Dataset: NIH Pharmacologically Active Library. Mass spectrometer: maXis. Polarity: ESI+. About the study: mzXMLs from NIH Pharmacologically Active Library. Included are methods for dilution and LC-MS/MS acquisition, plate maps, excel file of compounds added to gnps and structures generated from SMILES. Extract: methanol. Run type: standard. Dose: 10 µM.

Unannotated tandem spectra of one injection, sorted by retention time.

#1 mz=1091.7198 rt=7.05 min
pico 240.958 intens. 17;
pico 242.958 intens. 9;
pico 409.140 intens. 26;
pico 410.154 intens. 10;
pico 411.140 intens. 25;
pico 412.145 intens. 9;
pico 577.332 intens. 100;
pico 578.333 intens. 36;
pico 579.328 intens. 55;
pico 580.330 intens. 19

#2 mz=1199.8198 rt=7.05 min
pico 143.017 intens. 4;
pico 219.176 intens. 4;
pico 334.894 intens. 4;
pico 369.009 intens. 4;
pico 534.920 intens. 6;
pico 537.390 intens. 100;
pico 538.391 intens. 50;
pico 539.393 intens. 6;
pico 685.436 intens. 18;
pico 686.425 intens. 5

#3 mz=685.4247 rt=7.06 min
pico 151.923 intens. 100;
pico 210.111 intens. 80;
pico 305.101 intens. 86;
pico 329.113 intens. 86;
pico 363.194 intens. 94;
pico 419.253 intens. 82;
pico 469.313 intens. 76;
pico 538.919 intens. 100;
pico 678.406 intens. 100;
pico 682.794 intens. 94

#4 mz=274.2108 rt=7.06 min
pico 148.113 intens. 4;
pico 185.118 intens. 4;
pico 230.154 intens. 5;
pico 242.148 intens. 6;
pico 243.158 intens. 7;
pico 244.169 intens. 15;
pico 245.168 intens. 5;
pico 249.135 intens. 6;
pico 258.184 intens. 100;
pico 259.189 intens. 35

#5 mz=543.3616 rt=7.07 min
pico 181.941 intens. 67;
pico 182.947 intens. 80;
pico 216.986 intens. 81;
pico 234.956 intens. 75;
pico 247.020 intens. 88;
pico 329.113 intens. 93;
pico 331.107 intens. 75;
pico 332.121 intens. 100;
pico 405.137 intens. 71;
pico 540.388 intens. 76

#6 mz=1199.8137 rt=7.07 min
pico 210.195 intens. 3;
pico 527.398 intens. 3;
pico 537.392 intens. 100;
pico 538.396 intens. 38;
pico 539.392 intens. 14;
pico 663.458 intens. 5;
pico 685.432 intens. 10;
pico 686.445 intens. 11;
pico 687.270 intens. 3;
pico 687.442 intens. 5

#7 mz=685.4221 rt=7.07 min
pico 256.946 intens. 40;
pico 272.027 intens. 39;
pico 279.168 intens. 44;
pico 403.191 intens. 48;
pico 404.178 intens. 35;
pico 423.196 intens. 43;
pico 537.390 intens. 56;
pico 629.257 intens. 36;
pico 683.438 intens. 47;
pico 685.431 intens. 100

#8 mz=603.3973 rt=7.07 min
pico 125.124 intens. 42;
pico 147.114 intens. 40;
pico 178.942 intens. 38;
pico 197.970 intens. 35;
pico 234.996 intens. 63;
pico 246.230 intens. 39;
pico 292.176 intens. 36;
pico 537.379 intens. 100;
pico 538.397 intens. 39;
pico 601.556 intens. 43

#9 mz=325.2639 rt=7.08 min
pico 116.927 intens. 46;
pico 158.963 intens. 29;
pico 162.936 intens. 100;
pico 180.848 intens. 29;
pico 180.944 intens. 34;
pico 201.898 intens. 29;
pico 205.980 intens. 32;
pico 233.923 intens. 35;
pico 254.154 intens. 29;
pico 317.181 intens. 29

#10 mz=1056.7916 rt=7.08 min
pico 537.392 intens. 93;
pico 538.397 intens. 100;
pico 539.396 intens. 54;
pico 540.395 intens. 14;
pico 541.396 intens. 3;
pico 543.868 intens. 2

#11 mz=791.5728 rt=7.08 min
pico 216.986 intens. 39;
pico 278.211 intens. 26;
pico 366.190 intens. 34;
pico 385.171 intens. 39;
pico 403.174 intens. 26;
pico 450.286 intens. 54;
pico 511.348 intens. 29;
pico 534.380 intens. 100;
pico 534.894 intens. 40;
pico 535.386 intens. 43

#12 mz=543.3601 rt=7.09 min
pico 139.147 intens. 35;
pico 162.933 intens. 70;
pico 220.999 intens. 54;
pico 224.981 intens. 44;
pico 258.142 intens. 35;
pico 329.107 intens. 51;
pico 332.110 intens. 35;
pico 403.147 intens. 42;
pico 540.395 intens. 100;
pico 541.399 intens. 44

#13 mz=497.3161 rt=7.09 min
pico 107.082 intens. 41;
pico 109.104 intens. 51;
pico 137.135 intens. 41;
pico 165.154 intens. 46;
pico 247.189 intens. 41;
pico 269.983 intens. 41;
pico 272.145 intens. 47;
pico 313.185 intens. 83;
pico 341.202 intens. 46;
pico 411.242 intens. 100

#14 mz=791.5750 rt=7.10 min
pico 234.990 intens. 45;
pico 274.225 intens. 40;
pico 366.691 intens. 40;
pico 403.183 intens. 29;
pico 450.291 intens. 82;
pico 450.794 intens. 76;
pico 534.890 intens. 100;
pico 535.382 intens. 33;
pico 537.392 intens. 43;
pico 731.411 intens. 35

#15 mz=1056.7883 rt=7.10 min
pico 537.393 intens. 100;
pico 538.397 intens. 90;
pico 539.394 intens. 51;
pico 540.395 intens. 14;
pico 541.398 intens. 3;
pico 543.370 intens. 2

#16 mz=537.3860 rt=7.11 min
pico 101.060 intens. 1;
pico 149.134 intens. 1;
pico 216.985 intens. 3;
pico 369.206 intens. 3;
pico 386.169 intens. 1;
pico 419.796 intens. 1;
pico 424.400 intens. 1;
pico 460.375 intens. 1;
pico 507.602 intens. 1;
pico 537.393 intens. 100

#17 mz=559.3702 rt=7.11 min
pico 132.917 intens. 29;
pico 137.025 intens. 21;
pico 189.128 intens. 28;
pico 216.975 intens. 24;
pico 240.107 intens. 21;
pico 253.285 intens. 23;
pico 303.001 intens. 24;
pico 507.495 intens. 22;
pico 553.057 intens. 21;
pico 559.379 intens. 100

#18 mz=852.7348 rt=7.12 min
pico 143.016 intens. 100;
pico 168.135 intens. 21;
pico 171.176 intens. 20;
pico 179.035 intens. 19;
pico 303.297 intens. 33;
pico 329.213 intens. 23;
pico 338.339 intens. 57;
pico 537.387 intens. 21;
pico 538.398 intens. 29;
pico 539.374 intens. 42

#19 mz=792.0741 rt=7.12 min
pico 129.991 intens. 63;
pico 305.193 intens. 51;
pico 385.164 intens. 67;
pico 450.292 intens. 100;
pico 450.789 intens. 49;
pico 512.368 intens. 47;
pico 534.381 intens. 85;
pico 534.892 intens. 61;
pico 535.386 intens. 55;
pico 659.375 intens. 49

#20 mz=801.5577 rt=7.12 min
pico 218.988 intens. 72;
pico 234.955 intens. 53;
pico 329.104 intens. 56;
pico 543.374 intens. 96;
pico 543.865 intens. 55;
pico 544.366 intens. 100;
pico 544.865 intens. 61;
pico 679.331 intens. 59;
pico 749.355 intens. 57;
pico 750.368 intens. 49

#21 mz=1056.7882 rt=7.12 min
pico 537.393 intens. 86;
pico 538.397 intens. 100;
pico 539.395 intens. 55;
pico 540.395 intens. 14;
pico 541.391 intens. 2;
pico 543.366 intens. 2

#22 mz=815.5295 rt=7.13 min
pico 143.017 intens. 26;
pico 301.081 intens. 26;
pico 301.148 intens. 26;
pico 349.276 intens. 29;
pico 426.786 intens. 25;
pico 537.392 intens. 100;
pico 538.405 intens. 42;
pico 567.450 intens. 25;
pico 772.577 intens. 39;
pico 815.531 intens. 25

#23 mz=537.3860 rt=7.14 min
pico 198.972 intens. 1;
pico 216.980 intens. 2;
pico 234.988 intens. 1;
pico 252.880 intens. 1;
pico 302.063 intens. 1;
pico 369.207 intens. 4;
pico 370.201 intens. 2;
pico 374.998 intens. 1;
pico 385.152 intens. 2;
pico 537.392 intens. 100

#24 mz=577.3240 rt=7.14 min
pico 95.084 intens. 71;
pico 145.098 intens. 40;
pico 197.136 intens. 56;
pico 223.110 intens. 45;
pico 240.955 intens. 76;
pico 242.956 intens. 100;
pico 275.086 intens. 47;
pico 409.140 intens. 56;
pico 411.128 intens. 48;
pico 419.299 intens. 41

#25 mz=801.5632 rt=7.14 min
pico 220.998 intens. 48;
pico 460.286 intens. 50;
pico 537.385 intens. 83;
pico 543.369 intens. 50;
pico 543.872 intens. 55;
pico 544.366 intens. 99;
pico 544.873 intens. 61;
pico 545.368 intens. 60;
pico 677.329 intens. 63;
pico 749.350 intens. 100

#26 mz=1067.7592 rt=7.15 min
pico 161.029 intens. 32;
pico 313.181 intens. 32;
pico 430.759 intens. 29;
pico 537.388 intens. 67;
pico 539.399 intens. 32;
pico 551.310 intens. 43;
pico 551.381 intens. 27;
pico 553.257 intens. 32;
pico 553.371 intens. 100;
pico 554.489 intens. 30

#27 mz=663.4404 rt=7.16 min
pico 345.156 intens. 36;
pico 383.140 intens. 17;
pico 439.204 intens. 37;
pico 440.206 intens. 25;
pico 495.265 intens. 59;
pico 496.264 intens. 30;
pico 551.327 intens. 100;
pico 552.319 intens. 49;
pico 607.388 intens. 90;
pico 608.400 intens. 57

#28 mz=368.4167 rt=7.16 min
pico 123.118 intens. 5;
pico 130.157 intens. 4;
pico 133.073 intens. 4;
pico 183.120 intens. 4;
pico 194.959 intens. 5;
pico 214.794 intens. 4;
pico 312.329 intens. 12;
pico 319.856 intens. 5;
pico 339.195 intens. 5;
pico 368.422 intens. 100

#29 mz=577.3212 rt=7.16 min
pico 84.986 intens. 29;
pico 97.116 intens. 32;
pico 117.969 intens. 28;
pico 122.097 intens. 31;
pico 168.938 intens. 74;
pico 186.954 intens. 32;
pico 240.958 intens. 100;
pico 242.957 intens. 51;
pico 258.962 intens. 27;
pico 409.152 intens. 34

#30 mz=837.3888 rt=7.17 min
pico 149.033 intens. 79;
pico 325.271 intens. 93;
pico 338.011 intens. 63;
pico 341.006 intens. 66;
pico 383.003 intens. 72;
pico 410.992 intens. 63;
pico 537.383 intens. 81;
pico 538.385 intens. 72;
pico 835.417 intens. 82;
pico 837.400 intens. 100

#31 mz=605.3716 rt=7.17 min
pico 95.121 intens. 18;
pico 102.089 intens. 18;
pico 262.155 intens. 21;
pico 339.301 intens. 16;
pico 409.248 intens. 16;
pico 537.390 intens. 100;
pico 538.399 intens. 46;
pico 539.404 intens. 23;
pico 603.410 intens. 41;
pico 603.567 intens. 16

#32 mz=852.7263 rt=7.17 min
pico 109.100 intens. 21;
pico 143.015 intens. 100;
pico 153.179 intens. 21;
pico 161.026 intens. 18;
pico 193.085 intens. 20;
pico 329.213 intens. 30;
pico 331.182 intens. 19;
pico 338.344 intens. 19;
pico 537.388 intens. 56;
pico 807.998 intens. 20

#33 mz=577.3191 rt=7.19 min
pico 122.113 intens. 32;
pico 136.119 intens. 36;
pico 198.948 intens. 31;
pico 217.198 intens. 32;
pico 234.804 intens. 31;
pico 240.957 intens. 100;
pico 242.959 intens. 85;
pico 409.147 intens. 40;
pico 558.704 intens. 37;
pico 577.320 intens. 53

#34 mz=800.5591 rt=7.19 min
pico 332.114 intens. 34;
pico 403.148 intens. 36;
pico 409.148 intens. 36;
pico 460.286 intens. 34;
pico 543.370 intens. 100;
pico 543.859 intens. 29;
pico 544.367 intens. 36;
pico 746.356 intens. 29;
pico 749.360 intens. 41;
pico 751.353 intens. 51

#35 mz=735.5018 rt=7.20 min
pico 107.053 intens. 15;
pico 163.074 intens. 16;
pico 219.233 intens. 16;
pico 234.076 intens. 16;
pico 276.186 intens. 15;
pico 329.218 intens. 15;
pico 470.121 intens. 18;
pico 470.298 intens. 15;
pico 733.508 intens. 15;
pico 735.511 intens. 100

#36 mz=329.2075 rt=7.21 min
pico 134.938 intens. 77;
pico 162.935 intens. 100;
pico 168.174 intens. 58;
pico 180.950 intens. 48;
pico 189.003 intens. 52;
pico 197.928 intens. 48;
pico 202.966 intens. 65;
pico 208.942 intens. 61;
pico 240.264 intens. 72;
pico 256.798 intens. 53

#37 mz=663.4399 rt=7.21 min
pico 345.164 intens. 24;
pico 383.135 intens. 19;
pico 439.199 intens. 23;
pico 495.264 intens. 53;
pico 496.262 intens. 31;
pico 551.325 intens. 67;
pico 552.327 intens. 31;
pico 607.389 intens. 100;
pico 608.398 intens. 37;
pico 663.448 intens. 45

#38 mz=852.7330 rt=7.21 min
pico 143.016 intens. 100;
pico 144.019 intens. 26;
pico 161.023 intens. 39;
pico 175.996 intens. 25;
pico 233.172 intens. 24;
pico 319.298 intens. 32;
pico 329.220 intens. 41;
pico 530.971 intens. 25;
pico 537.396 intens. 34;
pico 598.601 intens. 27

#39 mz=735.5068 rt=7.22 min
pico 203.122 intens. 75;
pico 203.145 intens. 69;
pico 215.170 intens. 74;
pico 217.002 intens. 80;
pico 219.173 intens. 91;
pico 519.861 intens. 69;
pico 581.764 intens. 65;
pico 619.372 intens. 65;
pico 703.970 intens. 68;
pico 733.499 intens. 100

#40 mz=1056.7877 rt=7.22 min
pico 537.395 intens. 100;
pico 538.398 intens. 95;
pico 539.396 intens. 45;
pico 540.395 intens. 16;
pico 541.399 intens. 3;
pico 543.371 intens. 3

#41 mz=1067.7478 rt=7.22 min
pico 111.117 intens. 33;
pico 329.214 intens. 87;
pico 428.092 intens. 24;
pico 537.393 intens. 70;
pico 538.403 intens. 44;
pico 551.423 intens. 45;
pico 553.266 intens. 46;
pico 553.371 intens. 100;
pico 554.260 intens. 29;
pico 555.368 intens. 26

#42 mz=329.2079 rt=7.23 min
pico 102.912 intens. 100;
pico 118.932 intens. 48;
pico 122.108 intens. 51;
pico 134.940 intens. 87;
pico 146.942 intens. 50;
pico 154.985 intens. 53;
pico 162.938 intens. 72;
pico 168.931 intens. 51;
pico 222.994 intens. 91;
pico 232.989 intens. 48

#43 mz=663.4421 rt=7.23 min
pico 345.164 intens. 41;
pico 439.198 intens. 25;
pico 495.264 intens. 41;
pico 496.265 intens. 15;
pico 551.323 intens. 100;
pico 552.321 intens. 18;
pico 553.330 intens. 20;
pico 607.390 intens. 44;
pico 608.393 intens. 29;
pico 663.451 intens. 41

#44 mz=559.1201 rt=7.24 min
pico 109.102 intens. 75;
pico 164.933 intens. 100;
pico 201.040 intens. 73;
pico 225.152 intens. 77;
pico 299.067 intens. 82;
pico 301.092 intens. 88;
pico 353.163 intens. 78;
pico 355.062 intens. 77;
pico 441.141 intens. 72;
pico 452.266 intens. 93

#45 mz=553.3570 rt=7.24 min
pico 207.033 intens. 79;
pico 208.038 intens. 64;
pico 223.061 intens. 55;
pico 225.040 intens. 97;
pico 267.000 intens. 50;
pico 281.054 intens. 100;
pico 285.010 intens. 89;
pico 355.071 intens. 92;
pico 551.362 intens. 76;
pico 551.628 intens. 55

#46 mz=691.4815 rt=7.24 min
pico 178.065 intens. 30;
pico 234.176 intens. 18;
pico 261.132 intens. 18;
pico 275.925 intens. 21;
pico 278.211 intens. 17;
pico 312.182 intens. 17;
pico 363.172 intens. 27;
pico 427.235 intens. 19;
pico 685.018 intens. 18;
pico 691.490 intens. 100

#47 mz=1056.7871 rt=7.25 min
pico 537.393 intens. 92;
pico 538.396 intens. 100;
pico 539.394 intens. 52;
pico 540.396 intens. 16;
pico 541.397 intens. 4

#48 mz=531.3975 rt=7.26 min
pico 89.009 intens. 14;
pico 105.002 intens. 100;
pico 106.995 intens. 20;
pico 115.020 intens. 47;
pico 119.087 intens. 18;
pico 143.015 intens. 58;
pico 144.017 intens. 28;
pico 161.024 intens. 16;
pico 216.989 intens. 20;
pico 385.161 intens. 18

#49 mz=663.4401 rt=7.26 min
pico 345.161 intens. 34;
pico 383.141 intens. 45;
pico 401.217 intens. 25;
pico 439.202 intens. 57;
pico 495.266 intens. 75;
pico 551.328 intens. 100;
pico 552.329 intens. 87;
pico 607.387 intens. 64;
pico 608.393 intens. 47;
pico 663.445 intens. 40

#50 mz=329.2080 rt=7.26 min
pico 108.923 intens. 38;
pico 134.940 intens. 39;
pico 140.982 intens. 77;
pico 140.999 intens. 40;
pico 144.939 intens. 62;
pico 147.008 intens. 48;
pico 162.934 intens. 100;
pico 210.973 intens. 41;
pico 240.277 intens. 41;
pico 254.961 intens. 38

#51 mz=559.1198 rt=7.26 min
pico 78.021 intens. 63;
pico 135.115 intens. 47;
pico 174.158 intens. 47;
pico 177.168 intens. 47;
pico 285.993 intens. 48;
pico 303.206 intens. 45;
pico 315.122 intens. 53;
pico 517.336 intens. 47;
pico 557.449 intens. 73;
pico 559.122 intens. 100

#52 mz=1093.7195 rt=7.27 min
pico 240.959 intens. 36;
pico 242.958 intens. 17;
pico 409.145 intens. 38;
pico 410.151 intens. 11;
pico 411.141 intens. 14;
pico 412.154 intens. 10;
pico 577.334 intens. 100;
pico 578.336 intens. 36;
pico 579.332 intens. 76;
pico 580.333 intens. 21

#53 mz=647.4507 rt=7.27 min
pico 50.016 intens. 44;
pico 147.114 intens. 75;
pico 291.116 intens. 100;
pico 293.119 intens. 63;
pico 347.170 intens. 73;
pico 401.678 intens. 46;
pico 429.274 intens. 48;
pico 459.291 intens. 48;
pico 537.393 intens. 61;
pico 538.391 intens. 51

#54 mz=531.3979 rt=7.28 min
pico 103.142 intens. 14;
pico 105.001 intens. 100;
pico 106.006 intens. 20;
pico 115.020 intens. 39;
pico 123.120 intens. 13;
pico 143.017 intens. 90;
pico 144.018 intens. 18;
pico 177.024 intens. 17;
pico 241.197 intens. 16;
pico 529.423 intens. 17

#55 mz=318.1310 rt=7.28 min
pico 62.991 intens. 13;
pico 95.100 intens. 13;
pico 114.010 intens. 27;
pico 131.090 intens. 13;
pico 133.103 intens. 28;
pico 141.021 intens. 100;
pico 142.028 intens. 21;
pico 143.014 intens. 22;
pico 161.096 intens. 18;
pico 178.120 intens. 28

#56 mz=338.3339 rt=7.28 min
pico 135.122 intens. 44;
pico 144.959 intens. 100;
pico 150.132 intens. 43;
pico 173.109 intens. 51;
pico 206.195 intens. 43;
pico 216.972 intens. 44;
pico 234.996 intens. 42;
pico 266.186 intens. 55;
pico 279.158 intens. 42;
pico 297.171 intens. 46

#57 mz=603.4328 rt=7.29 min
pico 197.128 intens. 12;
pico 231.001 intens. 11;
pico 246.144 intens. 23;
pico 410.175 intens. 11;
pico 517.371 intens. 19;
pico 537.290 intens. 13;
pico 537.398 intens. 33;
pico 538.400 intens. 27;
pico 558.977 intens. 12;
pico 603.439 intens. 100

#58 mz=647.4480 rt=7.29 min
pico 117.096 intens. 25;
pico 136.095 intens. 28;
pico 147.117 intens. 33;
pico 159.025 intens. 35;
pico 291.128 intens. 55;
pico 292.118 intens. 26;
pico 441.289 intens. 38;
pico 537.389 intens. 39;
pico 620.922 intens. 27;
pico 647.456 intens. 100

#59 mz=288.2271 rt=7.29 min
pico 110.952 intens. 14;
pico 146.104 intens. 13;
pico 189.079 intens. 15;
pico 217.142 intens. 15;
pico 232.170 intens. 18;
pico 243.158 intens. 16;
pico 257.182 intens. 17;
pico 258.183 intens. 67;
pico 272.197 intens. 100;
pico 273.204 intens. 70

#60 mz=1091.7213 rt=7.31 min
pico 240.958 intens. 31;
pico 242.956 intens. 13;
pico 409.146 intens. 23;
pico 411.141 intens. 19;
pico 412.135 intens. 7;
pico 577.333 intens. 100;
pico 578.333 intens. 46;
pico 579.329 intens. 57;
pico 580.332 intens. 16;
pico 581.337 intens. 10

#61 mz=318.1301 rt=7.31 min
pico 114.010 intens. 29;
pico 115.011 intens. 24;
pico 116.010 intens. 19;
pico 121.067 intens. 14;
pico 121.103 intens. 14;
pico 141.022 intens. 100;
pico 143.016 intens. 39;
pico 148.115 intens. 13;
pico 253.020 intens. 13;
pico 316.289 intens. 18

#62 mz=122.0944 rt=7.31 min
pico 92.045 intens. 20;
pico 103.877 intens. 3;
pico 106.065 intens. 100;
pico 107.075 intens. 36;
pico 122.094 intens. 34

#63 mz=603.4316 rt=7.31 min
pico 170.932 intens. 22;
pico 228.145 intens. 38;
pico 269.192 intens. 24;
pico 292.156 intens. 24;
pico 316.321 intens. 25;
pico 365.192 intens. 21;
pico 537.393 intens. 100;
pico 538.396 intens. 38;
pico 600.508 intens. 23;
pico 603.439 intens. 55

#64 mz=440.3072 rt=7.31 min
pico 139.082 intens. 33;
pico 150.130 intens. 31;
pico 167.137 intens. 27;
pico 230.151 intens. 26;
pico 245.176 intens. 100;
pico 246.180 intens. 48;
pico 366.251 intens. 30;
pico 384.245 intens. 34;
pico 395.309 intens. 24;
pico 422.299 intens. 40

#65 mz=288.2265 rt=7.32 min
pico 174.091 intens. 6;
pico 230.152 intens. 13;
pico 245.176 intens. 8;
pico 257.174 intens. 8;
pico 258.184 intens. 23;
pico 259.191 intens. 6;
pico 272.201 intens. 100;
pico 273.205 intens. 42;
pico 274.206 intens. 11;
pico 288.231 intens. 90

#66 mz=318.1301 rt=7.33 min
pico 114.011 intens. 49;
pico 115.015 intens. 17;
pico 133.099 intens. 23;
pico 138.086 intens. 15;
pico 141.021 intens. 100;
pico 142.024 intens. 25;
pico 143.018 intens. 30;
pico 143.077 intens. 15;
pico 161.095 intens. 38;
pico 178.119 intens. 34

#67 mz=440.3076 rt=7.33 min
pico 122.106 intens. 30;
pico 133.068 intens. 33;
pico 142.173 intens. 40;
pico 161.126 intens. 32;
pico 175.144 intens. 29;
pico 201.167 intens. 30;
pico 233.155 intens. 44;
pico 234.151 intens. 44;
pico 384.249 intens. 40;
pico 440.307 intens. 100

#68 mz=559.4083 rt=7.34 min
pico 149.129 intens. 73;
pico 151.146 intens. 69;
pico 155.092 intens. 81;
pico 172.816 intens. 70;
pico 275.145 intens. 81;
pico 301.204 intens. 93;
pico 369.285 intens. 70;
pico 505.445 intens. 70;
pico 510.437 intens. 71;
pico 519.298 intens. 100

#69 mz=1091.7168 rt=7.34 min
pico 143.014 intens. 9;
pico 240.960 intens. 33;
pico 241.961 intens. 9;
pico 242.955 intens. 12;
pico 409.147 intens. 17;
pico 411.146 intens. 12;
pico 577.331 intens. 100;
pico 578.331 intens. 35;
pico 579.329 intens. 35;
pico 580.327 intens. 13

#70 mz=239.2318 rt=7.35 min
pico 95.089 intens. 64;
pico 97.951 intens. 75;
pico 119.956 intens. 64;
pico 123.049 intens. 80;
pico 128.065 intens. 68;
pico 135.076 intens. 91;
pico 180.081 intens. 79;
pico 196.112 intens. 91;
pico 197.118 intens. 100;
pico 209.114 intens. 96

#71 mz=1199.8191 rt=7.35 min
pico 537.393 intens. 100;
pico 538.397 intens. 42;
pico 539.398 intens. 14;
pico 540.395 intens. 3;
pico 685.436 intens. 18;
pico 686.442 intens. 4

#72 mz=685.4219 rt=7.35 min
pico 149.054 intens. 13;
pico 167.077 intens. 13;
pico 235.060 intens. 15;
pico 446.243 intens. 16;
pico 637.709 intens. 13;
pico 643.477 intens. 13;
pico 644.260 intens. 12;
pico 645.317 intens. 14;
pico 683.426 intens. 13;
pico 685.428 intens. 100

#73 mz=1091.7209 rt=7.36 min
pico 143.013 intens. 9;
pico 240.960 intens. 40;
pico 242.957 intens. 19;
pico 409.141 intens. 26;
pico 410.143 intens. 10;
pico 411.144 intens. 22;
pico 577.334 intens. 100;
pico 578.333 intens. 27;
pico 579.331 intens. 91;
pico 580.347 intens. 21

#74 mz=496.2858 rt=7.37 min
pico 109.104 intens. 4;
pico 163.148 intens. 4;
pico 215.179 intens. 4;
pico 225.152 intens. 4;
pico 231.193 intens. 5;
pico 386.197 intens. 4;
pico 419.271 intens. 5;
pico 427.206 intens. 4;
pico 494.307 intens. 4;
pico 496.293 intens. 100

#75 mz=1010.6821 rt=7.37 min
pico 143.016 intens. 2;
pico 496.295 intens. 47;
pico 497.298 intens. 13;
pico 498.296 intens. 3;
pico 537.393 intens. 100;
pico 538.397 intens. 37;
pico 539.395 intens. 9;
pico 540.394 intens. 3

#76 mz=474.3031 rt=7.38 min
pico 147.116 intens. 15;
pico 174.037 intens. 14;
pico 250.062 intens. 100;
pico 251.068 intens. 19;
pico 306.125 intens. 72;
pico 307.127 intens. 17;
pico 362.187 intens. 72;
pico 363.188 intens. 42;
pico 471.366 intens. 21;
pico 472.366 intens. 19

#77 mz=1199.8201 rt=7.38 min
pico 264.854 intens. 3;
pico 372.847 intens. 2;
pico 537.394 intens. 100;
pico 538.394 intens. 39;
pico 539.390 intens. 11;
pico 540.391 intens. 3;
pico 685.437 intens. 21;
pico 685.510 intens. 2;
pico 686.438 intens. 7;
pico 687.433 intens. 2

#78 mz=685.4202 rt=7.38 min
pico 107.084 intens. 100;
pico 172.110 intens. 61;
pico 173.085 intens. 64;
pico 213.062 intens. 63;
pico 216.109 intens. 84;
pico 217.102 intens. 68;
pico 235.809 intens. 85;
pico 439.341 intens. 69;
pico 478.692 intens. 72;
pico 537.386 intens. 100

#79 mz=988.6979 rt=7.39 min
pico 143.017 intens. 16;
pico 306.125 intens. 30;
pico 362.189 intens. 100;
pico 363.189 intens. 26;
pico 364.183 intens. 12;
pico 418.248 intens. 59;
pico 419.250 intens. 24;
pico 474.310 intens. 61;
pico 475.314 intens. 22;
pico 537.386 intens. 12

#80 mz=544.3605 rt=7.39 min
pico 96.093 intens. 50;
pico 109.100 intens. 69;
pico 180.948 intens. 100;
pico 208.976 intens. 61;
pico 216.981 intens. 80;
pico 242.959 intens. 48;
pico 273.250 intens. 64;
pico 329.106 intens. 55;
pico 362.184 intens. 68;
pico 541.443 intens. 54

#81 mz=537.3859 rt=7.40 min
pico 85.100 intens. 1;
pico 147.116 intens. 1;
pico 149.144 intens. 1;
pico 163.107 intens. 1;
pico 205.187 intens. 1;
pico 216.987 intens. 1;
pico 369.207 intens. 2;
pico 496.295 intens. 4;
pico 497.300 intens. 2;
pico 537.393 intens. 100

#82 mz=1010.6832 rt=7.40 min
pico 143.014 intens. 5;
pico 329.215 intens. 3;
pico 435.993 intens. 3;
pico 496.296 intens. 49;
pico 497.298 intens. 22;
pico 498.296 intens. 5;
pico 537.393 intens. 100;
pico 538.396 intens. 29;
pico 539.393 intens. 13;
pico 540.365 intens. 3

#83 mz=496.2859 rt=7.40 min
pico 62.053 intens. 9;
pico 107.084 intens. 10;
pico 121.103 intens. 10;
pico 137.084 intens. 9;
pico 137.100 intens. 11;
pico 145.103 intens. 9;
pico 275.267 intens. 13;
pico 457.225 intens. 10;
pico 480.247 intens. 10;
pico 496.293 intens. 100

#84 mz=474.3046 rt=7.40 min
pico 110.096 intens. 18;
pico 145.105 intens. 16;
pico 250.062 intens. 33;
pico 251.069 intens. 23;
pico 260.251 intens. 16;
pico 306.124 intens. 29;
pico 362.187 intens. 100;
pico 363.187 intens. 18;
pico 472.359 intens. 25;
pico 472.475 intens. 16

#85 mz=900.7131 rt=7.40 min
pico 107.086 intens. 45;
pico 123.116 intens. 35;
pico 143.017 intens. 46;
pico 163.147 intens. 56;
pico 175.147 intens. 100;
pico 193.157 intens. 56;
pico 211.170 intens. 57;
pico 226.181 intens. 42;
pico 228.196 intens. 39;
pico 537.390 intens. 51

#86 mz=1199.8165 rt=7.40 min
pico 537.393 intens. 100;
pico 537.490 intens. 2;
pico 538.397 intens. 45;
pico 539.397 intens. 14;
pico 540.394 intens. 3;
pico 685.435 intens. 13;
pico 686.439 intens. 8

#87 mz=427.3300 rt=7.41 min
pico 105.071 intens. 60;
pico 109.097 intens. 93;
pico 119.081 intens. 56;
pico 133.105 intens. 63;
pico 159.121 intens. 65;
pico 191.096 intens. 61;
pico 366.254 intens. 73;
pico 408.296 intens. 85;
pico 424.326 intens. 90;
pico 425.325 intens. 100

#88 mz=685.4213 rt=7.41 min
pico 172.086 intens. 19;
pico 173.078 intens. 16;
pico 213.146 intens. 19;
pico 219.180 intens. 16;
pico 245.176 intens. 17;
pico 354.301 intens. 17;
pico 437.211 intens. 17;
pico 480.260 intens. 16;
pico 683.421 intens. 22;
pico 685.431 intens. 100

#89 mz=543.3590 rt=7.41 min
pico 154.010 intens. 39;
pico 164.935 intens. 43;
pico 180.948 intens. 36;
pico 190.934 intens. 55;
pico 234.954 intens. 51;
pico 331.105 intens. 39;
pico 524.500 intens. 37;
pico 539.408 intens. 40;
pico 540.380 intens. 100;
pico 543.365 intens. 39

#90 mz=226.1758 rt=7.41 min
pico 93.067 intens. 48;
pico 97.061 intens. 54;
pico 115.056 intens. 54;
pico 120.082 intens. 64;
pico 126.968 intens. 63;
pico 129.067 intens. 53;
pico 144.942 intens. 56;
pico 145.105 intens. 68;
pico 171.101 intens. 100;
pico 184.107 intens. 51

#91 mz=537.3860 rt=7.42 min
pico 105.004 intens. 1;
pico 107.088 intens. 1;
pico 144.021 intens. 1;
pico 145.007 intens. 1;
pico 182.014 intens. 1;
pico 311.723 intens. 1;
pico 369.206 intens. 2;
pico 370.212 intens. 1;
pico 535.815 intens. 1;
pico 537.393 intens. 100

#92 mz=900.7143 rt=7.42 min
pico 143.017 intens. 69;
pico 173.131 intens. 94;
pico 175.146 intens. 59;
pico 211.176 intens. 56;
pico 226.184 intens. 50;
pico 227.182 intens. 71;
pico 383.307 intens. 51;
pico 537.393 intens. 100;
pico 538.399 intens. 60;
pico 539.398 intens. 60

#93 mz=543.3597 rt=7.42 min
pico 129.001 intens. 69;
pico 154.018 intens. 46;
pico 157.016 intens. 45;
pico 162.935 intens. 100;
pico 180.946 intens. 95;
pico 273.046 intens. 67;
pico 330.108 intens. 56;
pico 540.388 intens. 83;
pico 540.419 intens. 98;
pico 541.399 intens. 67

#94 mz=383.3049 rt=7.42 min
pico 149.129 intens. 56;
pico 153.095 intens. 52;
pico 177.157 intens. 55;
pico 183.114 intens. 75;
pico 186.132 intens. 51;
pico 204.842 intens. 57;
pico 244.173 intens. 46;
pico 297.106 intens. 46;
pico 338.166 intens. 70;
pico 383.309 intens. 100

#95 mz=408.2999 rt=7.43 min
pico 55.085 intens. 98;
pico 103.863 intens. 87;
pico 107.088 intens. 83;
pico 121.101 intens. 83;
pico 196.109 intens. 85;
pico 223.000 intens. 100;
pico 245.232 intens. 85;
pico 308.252 intens. 96;
pico 341.225 intens. 89;
pico 406.255 intens. 91

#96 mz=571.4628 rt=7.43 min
pico 90.043 intens. 33;
pico 121.112 intens. 32;
pico 143.016 intens. 100;
pico 175.073 intens. 32;
pico 175.142 intens. 31;
pico 222.959 intens. 36;
pico 252.153 intens. 32;
pico 280.970 intens. 32;
pico 333.243 intens. 37;
pico 569.478 intens. 39

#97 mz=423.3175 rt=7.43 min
pico 60.073 intens. 45;
pico 65.035 intens. 57;
pico 122.095 intens. 55;
pico 130.951 intens. 45;
pico 209.077 intens. 45;
pico 331.110 intens. 50;
pico 340.097 intens. 51;
pico 361.228 intens. 69;
pico 408.300 intens. 61;
pico 423.324 intens. 100

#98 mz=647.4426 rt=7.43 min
pico 123.109 intens. 19;
pico 147.118 intens. 32;
pico 235.060 intens. 21;
pico 291.112 intens. 23;
pico 441.284 intens. 49;
pico 537.395 intens. 34;
pico 538.393 intens. 22;
pico 547.334 intens. 20;
pico 561.393 intens. 17;
pico 647.452 intens. 100

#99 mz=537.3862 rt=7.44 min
pico 111.079 intens. 1;
pico 140.071 intens. 1;
pico 351.888 intens. 1;
pico 369.207 intens. 3;
pico 370.215 intens. 1;
pico 417.763 intens. 1;
pico 522.018 intens. 1;
pico 534.484 intens. 1;
pico 534.838 intens. 1;
pico 537.390 intens. 100

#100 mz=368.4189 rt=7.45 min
pico 107.105 intens. 7;
pico 125.091 intens. 7;
pico 153.825 intens. 8;
pico 171.106 intens. 8;
pico 186.086 intens. 15;
pico 228.169 intens. 9;
pico 265.323 intens. 8;
pico 268.219 intens. 7;
pico 325.178 intens. 8;
pico 368.422 intens. 100

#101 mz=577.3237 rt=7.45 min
pico 64.028 intens. 17;
pico 168.935 intens. 67;
pico 240.957 intens. 100;
pico 242.955 intens. 55;
pico 259.138 intens. 16;
pico 320.704 intens. 16;
pico 409.157 intens. 27;
pico 410.148 intens. 33;
pico 411.143 intens. 19;
pico 575.371 intens. 16

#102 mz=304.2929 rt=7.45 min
pico 91.054 intens. 95;
pico 120.928 intens. 30;
pico 145.086 intens. 32;
pico 184.020 intens. 30;
pico 192.969 intens. 31;
pico 212.237 intens. 34;
pico 230.166 intens. 31;
pico 231.164 intens. 53;
pico 246.187 intens. 100;
pico 302.242 intens. 37

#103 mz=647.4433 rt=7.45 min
pico 147.114 intens. 51;
pico 161.132 intens. 43;
pico 171.132 intens. 28;
pico 215.076 intens. 29;
pico 291.111 intens. 56;
pico 347.174 intens. 95;
pico 444.025 intens. 37;
pico 537.383 intens. 89;
pico 591.399 intens. 28;
pico 647.449 intens. 100

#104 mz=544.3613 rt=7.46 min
pico 143.012 intens. 63;
pico 164.141 intens. 63;
pico 164.934 intens. 91;
pico 182.936 intens. 76;
pico 218.989 intens. 84;
pico 259.042 intens. 100;
pico 273.066 intens. 66;
pico 275.045 intens. 76;
pico 510.144 intens. 84;
pico 511.153 intens. 63

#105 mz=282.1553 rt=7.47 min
pico 106.055 intens. 26;
pico 107.051 intens. 38;
pico 119.085 intens. 32;
pico 120.054 intens. 49;
pico 133.074 intens. 28;
pico 154.063 intens. 23;
pico 180.078 intens. 36;
pico 183.069 intens. 52;
pico 226.095 intens. 100;
pico 227.102 intens. 27

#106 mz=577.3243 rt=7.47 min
pico 101.014 intens. 26;
pico 125.129 intens. 21;
pico 168.938 intens. 22;
pico 186.948 intens. 39;
pico 240.958 intens. 53;
pico 242.955 intens. 100;
pico 243.961 intens. 21;
pico 409.148 intens. 48;
pico 411.140 intens. 31;
pico 574.517 intens. 22

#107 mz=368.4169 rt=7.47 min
pico 186.081 intens. 78;
pico 191.182 intens. 69;
pico 230.275 intens. 62;
pico 236.114 intens. 85;
pico 236.190 intens. 73;
pico 240.134 intens. 78;
pico 254.094 intens. 100;
pico 295.211 intens. 62;
pico 331.816 intens. 95;
pico 334.843 intens. 71

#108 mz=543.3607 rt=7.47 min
pico 162.935 intens. 66;
pico 180.945 intens. 75;
pico 216.980 intens. 69;
pico 231.002 intens. 70;
pico 249.110 intens. 62;
pico 254.973 intens. 67;
pico 329.109 intens. 68;
pico 331.098 intens. 81;
pico 540.383 intens. 100;
pico 541.394 intens. 66

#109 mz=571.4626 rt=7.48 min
pico 125.100 intens. 77;
pico 133.102 intens. 72;
pico 142.073 intens. 72;
pico 143.016 intens. 78;
pico 145.105 intens. 89;
pico 159.113 intens. 80;
pico 161.024 intens. 100;
pico 187.152 intens. 72;
pico 568.375 intens. 84;
pico 569.420 intens. 83

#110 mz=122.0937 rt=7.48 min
pico 105.006 intens. 56;
pico 107.074 intens. 100;
pico 122.093 intens. 38

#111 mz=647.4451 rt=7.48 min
pico 132.102 intens. 33;
pico 147.115 intens. 40;
pico 168.944 intens. 30;
pico 259.196 intens. 30;
pico 291.111 intens. 80;
pico 347.178 intens. 80;
pico 441.290 intens. 49;
pico 442.296 intens. 29;
pico 605.490 intens. 30;
pico 647.455 intens. 100

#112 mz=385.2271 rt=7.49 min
pico 108.088 intens. 75;
pico 161.122 intens. 67;
pico 163.145 intens. 67;
pico 198.127 intens. 77;
pico 266.118 intens. 82;
pico 282.212 intens. 77;
pico 286.215 intens. 82;
pico 365.268 intens. 100;
pico 370.276 intens. 74;
pico 371.312 intens. 79

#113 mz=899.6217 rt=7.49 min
pico 381.361 intens. 3;
pico 385.227 intens. 10;
pico 386.226 intens. 5;
pico 528.924 intens. 3;
pico 537.393 intens. 100;
pico 538.395 intens. 38;
pico 539.188 intens. 3;
pico 539.389 intens. 14;
pico 540.382 intens. 3;
pico 540.412 intens. 3

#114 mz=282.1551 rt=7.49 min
pico 91.056 intens. 51;
pico 120.058 intens. 54;
pico 133.036 intens. 60;
pico 138.905 intens. 49;
pico 141.069 intens. 58;
pico 150.093 intens. 55;
pico 183.070 intens. 49;
pico 184.113 intens. 100;
pico 210.128 intens. 48;
pico 226.090 intens. 60

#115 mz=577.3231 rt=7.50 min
pico 170.934 intens. 49;
pico 188.940 intens. 56;
pico 223.953 intens. 47;
pico 224.940 intens. 57;
pico 240.957 intens. 89;
pico 241.967 intens. 63;
pico 242.954 intens. 100;
pico 411.144 intens. 70;
pico 575.408 intens. 60;
pico 577.329 intens. 60

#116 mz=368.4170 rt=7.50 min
pico 113.077 intens. 78;
pico 123.854 intens. 82;
pico 135.961 intens. 100;
pico 149.020 intens. 85;
pico 155.084 intens. 78;
pico 156.070 intens. 75;
pico 201.116 intens. 88;
pico 285.025 intens. 69;
pico 288.723 intens. 80;
pico 301.199 intens. 66

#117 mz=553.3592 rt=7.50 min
pico 119.077 intens. 58;
pico 177.160 intens. 83;
pico 206.163 intens. 55;
pico 297.267 intens. 57;
pico 298.344 intens. 71;
pico 511.289 intens. 93;
pico 550.624 intens. 100;
pico 551.379 intens. 97;
pico 551.410 intens. 76;
pico 551.624 intens. 75

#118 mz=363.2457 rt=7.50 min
pico 106.100 intens. 15;
pico 119.079 intens. 13;
pico 121.066 intens. 13;
pico 144.090 intens. 14;
pico 149.024 intens. 100;
pico 162.983 intens. 16;
pico 167.038 intens. 17;
pico 240.079 intens. 13;
pico 270.955 intens. 14;
pico 351.224 intens. 19
